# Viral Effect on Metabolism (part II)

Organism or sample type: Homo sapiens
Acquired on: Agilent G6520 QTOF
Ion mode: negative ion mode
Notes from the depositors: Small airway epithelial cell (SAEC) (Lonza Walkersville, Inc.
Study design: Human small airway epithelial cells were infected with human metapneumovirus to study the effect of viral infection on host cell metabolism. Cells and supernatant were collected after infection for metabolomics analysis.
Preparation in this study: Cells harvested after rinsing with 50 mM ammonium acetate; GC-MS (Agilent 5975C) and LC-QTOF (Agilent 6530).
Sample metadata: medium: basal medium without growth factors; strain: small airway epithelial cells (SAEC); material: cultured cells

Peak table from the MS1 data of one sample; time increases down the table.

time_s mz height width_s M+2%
670 162.961 1.2e3 47 -
670 497.272 1.1e3 26 -
671 246.898 1.6e3 57 -
671 444.970 1.2e3 31 -
672 222.931 1.7e3 80 -
672 276.941 1.4e3 114 -
672 334.135 1.3e3 10 -
672 165.016 1.3e3 19 -
672 368.906 1.3e3 15 -
672 238.961 1.1e3 18 -
673 339.040 1.6e3 45 -
673 275.105 1.4e3 9 -
673 326.906 1.1e3 9 -
674 352.860 2.3e3 71 -
674 220.064 1.2e3 26 -
674 358.026 1.1e3 11 -
674 423.092 1.1e3 7 -
675 247.983 1.1e3 38 -
676 244.907 1.7e3 9 -
676 229.084 1.3e3 7 -
676 192.066 1.3e3 7 -
676 473.279 1.1e3 36 -
677 269.041 1.6e3 6 -
677 427.011 1.5e3 7 -
677 518.957 1.3e3 52 -
677 199.170 1.2e3 112 -
678 289.073 3.1e3 69 -
678 217.084 2.9e3 34 -
678 258.986 2.1e3 83 -
678 286.909 1.8e3 26 -
678 286.103 1.4e3 94 -
678 178.982 1.3e3 95 -
678 449.282 1.1e3 31 -
679 380.979 1.4e3 5 -
679 461.287 1.3e3 35 -
680 156.987 1.8e3 24 -
680 225.078 1.5e3 8 -
680 394.975 1.3e3 86 -
680 340.989 1.1e3 19 -
680 418.252 1.1e3 9 -
684 177.985 1.6e3 118 -
684 273.041 1.5e3 14 -
684 427.013 1.4e3 9 -
684 444.971 1.2e3 77 -
684 261.059 1.2e3 20 -
684 479.014 1.2e3 7 -
684 276.050 1.1e3 23 -
684 384.956 1.1e3 9 -
684 544.977 1.1e3 11 -
685 220.066 1.9e3 17 -
685 255.025 1.8e3 64 -
685 478.963 1.7e3 6 -
685 494.971 1.2e3 36 -
685 127.001 1.1e3 55 -
686 274.053 1.8e3 26 -
687 350.868 2.2e3 92 -
687 174.954 1.1e3 22 -
688 345.076 2.4e3 15 -
688 373.000 2.1e3 49 -
688 419.150 1.6e3 19 -
688 261.125 1.2e3 54 -
688 262.073 1.1e3 18 -
689 249.075 1.8e3 8 -
689 412.993 1.6e3 38 -
689 663.361 1.5e3 33 -
689 431.033 1.1e3 13 -
690 230.986 2.2e3 62 -
690 98.952 1.8e3 105 -
690 220.065 1.7e3 99 -
690 432.263 1.4e3 74 -
691 289.074 2.7e3 70 -
691 487.278 2.1e3 7 -
691 291.095 1.9e3 10 -
691 339.045 1.7e3 13 -
691 253.218 1.3e3 10 -
692 248.047 1.2e3 28 -
693 488.276 1.3e3 13 -
693 473.274 1.2e3 9 -
694 489.290 1.8e3 8 -
694 283.067 1.1e3 25 -
694 662.368 1.1e3 82 -
695 243.074 2.1e3 21 -
695 350.870 1.9e3 8 -
695 358.168 1.7e3 46 -
695 417.268 1.3e3 51 -
695 430.971 1.2e3 28 -
696 344.960 2.8e3 7 -
696 368.914 1.5e3 7 -
696 349.035 1.3e3 11 -
696 661.366 1.2e3 65 -
696 135.971 1.2e3 138 -
697 238.899 1.1e3 10 -
697 689.389 1.1e3 30 -
698 267.036 1.5e3 27 -
699 201.025 1.7e3 39 -
699 326.906 1.3e3 35 -
699 301.021 1.3e3 10 -
700 416.843 1.7e3 25 -
700 368.919 1.5e3 13 -
700 321.000 1.5e3 13 -
700 380.976 1.3e3 34 -
700 449.291 1.2e3 10 -
700 260.882 1.1e3 4 -
701 345.082 1.7e3 13 -
701 165.020 1.3e3 5 -
702 261.056 1.5e3 15 -
703 358.170 1.4e3 10 -
704 249.034 3.5e3 53 -
704 310.878 3.4e3 81 -
704 201.024 1.9e3 23 -
704 494.297 1.7e3 49 -
704 225.080 1.5e3 30 -
705 239.091 1.2e3 16 -
705 471.262 1.1e3 34 -
706 475.296 1.3e3 21 -
706 165.017 1.2e3 9 -
707 320.996 1.6e3 33 -
707 432.817 1.4e3 42 -
707 226.084 1.1e3 24 -
709 302.946 2.0e3 52 -
709 360.988 1.8e3 46 -
709 273.027 1.1e3 9 -
709 516.292 1.1e3 34 -
710 243.075 2.6e3 36 -
710 192.069 1.6e3 132 -
711 286.914 2.2e3 56 -
711 597.405 1.3e3 34 -
711 347.211 1.1e3 31 -
712 220.943 2.5e3 73 -
712 209.069 2.3e3 109 -
712 376.963 1.1e3 10 -
713 194.940 2.6e3 94 -
713 230.987 2.5e3 89 -
713 418.250 1.3e3 34 -
713 267.032 1.2e3 27 -
713 637.347 1.1e3 30 -
714 345.085 1.6e3 21 -
714 435.284 1.5e3 28 -
714 238.903 1.4e3 56 -
714 262.074 1.2e3 53 -
714 194.983 1.1e3 9 -
716 270.937 2.0e3 17 -
716 275.104 1.2e3 43 -
717 408.279 1.2e3 15 -
718 235.181 1.6e3 53 -
718 232.916 1.3e3 13 -
719 447.270 1.9e3 68 -
719 258.985 1.4e3 35 -
719 261.127 1.4e3 21 -
720 263.064 1.9e3 9 -
720 339.040 1.4e3 28 -
720 368.918 1.2e3 13 -
721 254.958 2.4e3 64 -
721 180.952 1.9e3 128 -
721 365.233 1.4e3 10 -
721 342.881 1.1e3 36 -
722 291.096 1.7e3 13 -
722 608.382 1.2e3 84 -
722 225.084 1.2e3 5 -
722 391.242 1.1e3 12 -
723 463.290 1.5e3 6 -
723 196.987 1.5e3 30 -
723 325.018 1.4e3 5 -
723 418.256 1.2e3 11 -
723 323.201 1.1e3 50 -
723 1062.020 1.1e3 238 -
724 254.877 1.2e3 6 -
725 366.843 1.7e3 58 -
725 211.065 1.6e3 100 -
725 360.931 1.5e3 54 -
725 173.956 1.3e3 12 -
726 529.288 1.4e3 59 -
726 296.942 1.2e3 62 -
726 444.243 1.2e3 23 -
727 217.003 1.9e3 32 -
727 417.266 1.5e3 21 -
727 236.917 1.3e3 24 -
728 358.165 1.2e3 13 -
729 280.979 2.2e3 24 -
729 270.935 2.0e3 13 -
729 302.887 1.4e3 54 -
729 448.261 1.3e3 16 -
730 253.077 1.9e3 12 -
730 330.977 1.3e3 9 -
730 278.980 1.3e3 31 -
730 352.937 1.1e3 31 -
731 278.927 1.6e3 53 -
731 531.290 1.4e3 37 -
732 318.920 1.7e3 23 -
732 325.023 1.2e3 11 -
732 174.951 1.2e3 7 -
733 245.044 2.8e3 9 -
733 325.016 1.2e3 9 -
733 394.973 1.2e3 40 -
733 114.980 1.2e3 47 -
733 342.824 1.1e3 35 -
733 502.251 1.1e3 56 -
734 417.270 1.4e3 18 -
734 225.080 1.4e3 21 -
734 583.344 1.2e3 32 -
735 94.981 2.5e3 128 -
735 472.256 1.4e3 7 -
736 214.939 3.2e3 59 -
736 192.956 2.5e3 52 -
736 289.072 2.1e3 8 -
736 261.057 1.5e3 52 -
736 302.946 1.4e3 17 -
736 339.035 1.2e3 7 -
736 275.106 1.2e3 14 -
737 254.958 2.4e3 17 -
737 276.050 1.2e3 22 -
737 352.862 1.2e3 26 -
738 255.023 1.1e3 25 -
738 230.916 1.1e3 8 -
740 165.036 2.2e3 16 -
740 305.034 1.8e3 12 -
740 357.171 1.7e3 10 -
740 196.989 1.4e3 26 -
740 357.219 1.4e3 21 -
740 174.955 1.3e3 17 -
740 273.022 1.3e3 10 -
740 262.077 1.1e3 9 -
740 474.259 1.1e3 35 -
741 368.915 1.1e3 19 -
743 136.937 2.2e3 107 -
743 663.359 1.7e3 76 -
743 531.284 1.6e3 92 -
743 248.045 1.6e3 66 -
743 468.273 1.1e3 43 -
744 217.003 1.9e3 32 -
744 270.929 1.5e3 5 -
744 173.958 1.4e3 91 -
744 232.917 1.3e3 30 -
744 302.942 1.2e3 14 -
745 494.297 1.7e3 33 -
745 444.246 1.4e3 24 -
745 339.036 1.4e3 13 -
745 176.929 1.1e3 91 -
745 689.386 1.1e3 59 -
746 461.284 2.6e3 66 -
746 365.239 1.4e3 18 -
746 275.053 1.3e3 30 -
747 345.088 1.6e3 58 -
747 273.019 1.5e3 23 -
747 471.263 1.3e3 46 -
748 663.353 1.9e3 24 -
748 512.322 1.3e3 10 -
749 210.914 1.8e3 51 -
749 529.284 1.6e3 49 -
749 530.304 1.3e3 51 -
749 388.133 1.3e3 59 -
749 230.913 1.1e3 14 -
750 489.281 3.5e3 77 -
750 517.285 2.1e3 95 -
750 344.971 1.3e3 12 -
750 192.903 1.2e3 49 -
751 511.322 3.1e3 59 -
751 637.339 1.5e3 39 -
752 635.357 1.8e3 87 -
752 112.985 1.2e3 43 -
753 201.026 3.4e3 41 -
753 271.084 2.1e3 111 -
753 325.021 1.9e3 22 -
753 503.276 1.8e3 64 -
753 121.030 1.7e3 145 -
753 273.025 1.7e3 8 -
753 225.078 1.2e3 9 -
754 274.053 2.8e3 84 -
754 470.255 2.4e3 120 -
754 461.277 2.4e3 7 -
754 472.253 1.6e3 106 -
754 330.981 1.4e3 51 -
754 512.314 1.4e3 9 -
754 661.367 1.2e3 55 -
754 450.306 1.1e3 13 -
754 419.235 1.1e3 19 -
755 513.298 1.8e3 21 -
755 337.232 1.6e3 43 -
755 444.241 1.5e3 11 -
755 253.216 1.4e3 66 -
755 119.136 1.1e3 96 -
756 515.294 2.6e3 108 -
756 134.972 1.6e3 41 -
756 502.253 1.3e3 36 -
756 665.334 1.2e3 34 -
757 159.011 1.1e3 19 -
757 238.900 1.1e3 9 -
758 132.937 3.1e3 63 -
758 513.290 1.7e3 40 -
759 342.825 2.0e3 27 -
760 463.275 1.8e3 12 -
760 291.098 1.6e3 16 -
760 294.898 1.5e3 38 -
760 262.876 1.2e3 10 -
761 334.143 1.3e3 43 -
761 462.271 1.2e3 9 -
761 416.839 1.1e3 18 -
762 326.851 3.3e3 30 -
762 276.855 1.5e3 28 -
763 236.862 2.0e3 30 -
763 228.931 1.8e3 30 -
763 366.842 1.5e3 26 -
763 474.277 1.2e3 10 -
763 318.147 1.1e3 24 -
764 591.334 1.5e3 118 -
765 244.905 3.4e3 30 -
765 417.270 1.7e3 38 -
765 275.105 1.4e3 23 -
765 253.067 1.3e3 15 -
766 609.353 1.4e3 118 -
766 196.992 1.3e3 37 -
766 432.815 1.1e3 36 -
767 260.880 3.2e3 30 -
767 222.893 1.4e3 15 -
767 382.817 1.3e3 27 -
767 404.230 1.1e3 29 -
768 333.059 2.9e3 11 -
768 475.298 1.8e3 42 -
768 663.353 1.6e3 22 -
768 460.304 1.5e3 11 -
769 476.328 2.1e3 44 -
769 351.094 1.2e3 28 -
769 497.275 1.1e3 44 -
769 195.040 1.1e3 17 -
770 459.310 3.4e3 103 -
770 114.926 1.5e3 23 -
771 503.279 1.6e3 19 -
771 474.271 1.5e3 6 -
771 294.902 1.5e3 14 -
771 583.348 1.4e3 22 -
771 261.126 1.2e3 10 -
771 262.879 1.1e3 19 -
772 174.059 2.1e3 137 -
772 271.011 1.5e3 22 -
772 662.371 1.1e3 63 -
772 235.180 1.1e3 4 -
773 154.916 3.0e3 23 -
773 205.052 1.9e3 34 -
773 304.169 1.8e3 38 -
774 61.989 1.6e3 81 -
774 418.253 1.3e3 45 -
774 501.265 1.2e3 56 -
774 263.102 1.1e3 35 -
775 488.280 2.2e3 82 -
775 60.994 1.4e3 29 -
775 583.344 1.3e3 17 -
775 462.278 1.3e3 14 -
775 450.308 1.1e3 5 -
776 325.018 1.7e3 11 -
776 354.079 1.3e3 13 -
776 130.996 1.2e3 23 -
776 490.283 1.1e3 12 -
777 222.890 1.7e3 18 -
777 472.257 1.4e3 10 -
777 511.288 1.2e3 12 -
777 450.302 1.2e3 8 -
778 461.283 2.8e3 29 -
778 275.106 1.6e3 14 -
778 471.261 1.4e3 16 -
778 516.292 1.2e3 19 -
778 339.033 1.2e3 22 -
778 82.975 1.2e3 26 -
778 365.108 1.1e3 21 -
779 435.285 2.2e3 70 -
779 476.332 2.1e3 16 -
779 463.285 1.9e3 10 -
779 621.349 1.2e3 68 -
779 446.248 1.2e3 9 -
780 390.253 3.6e3 77 -
780 202.054 2.5e3 129 -
780 255.025 1.7e3 27 -
780 304.171 1.4e3 13 -
780 261.059 1.1e3 28 -
780 495.275 1.1e3 12 -
781 253.020 3.3e3 116 -
781 514.299 2.4e3 87 -
781 248.049 1.2e3 12 -
782 607.383 2.7e3 119 -
782 473.281 2.5e3 60 -
782 180.995 1.7e3 20 -
782 325.022 1.4e3 10 -
782 275.951 1.3e3 8 -
782 140.941 1.1e3 29 -
783 291.101 1.8e3 29 -
783 154.058 1.7e3 8 -
783 209.979 1.7e3 7 -
783 194.005 1.7e3 7 -
783 448.267 1.6e3 63 -
785 169.986 3.7e3 8 -
785 165.020 1.3e3 30 -
785 580.961 1.2e3 8 -
786 361.006 1.2e3 7 -
787 273.992 3.1e3 19 -
787 305.940 2.3e3 20 -
787 329.957 1.6e3 8 -
787 280.980 1.4e3 8 -
787 345.933 1.3e3 6 -
787 130.994 1.2e3 125 -
787 396.072 1.1e3 17 -
788 317.040 2.4e3 6 -
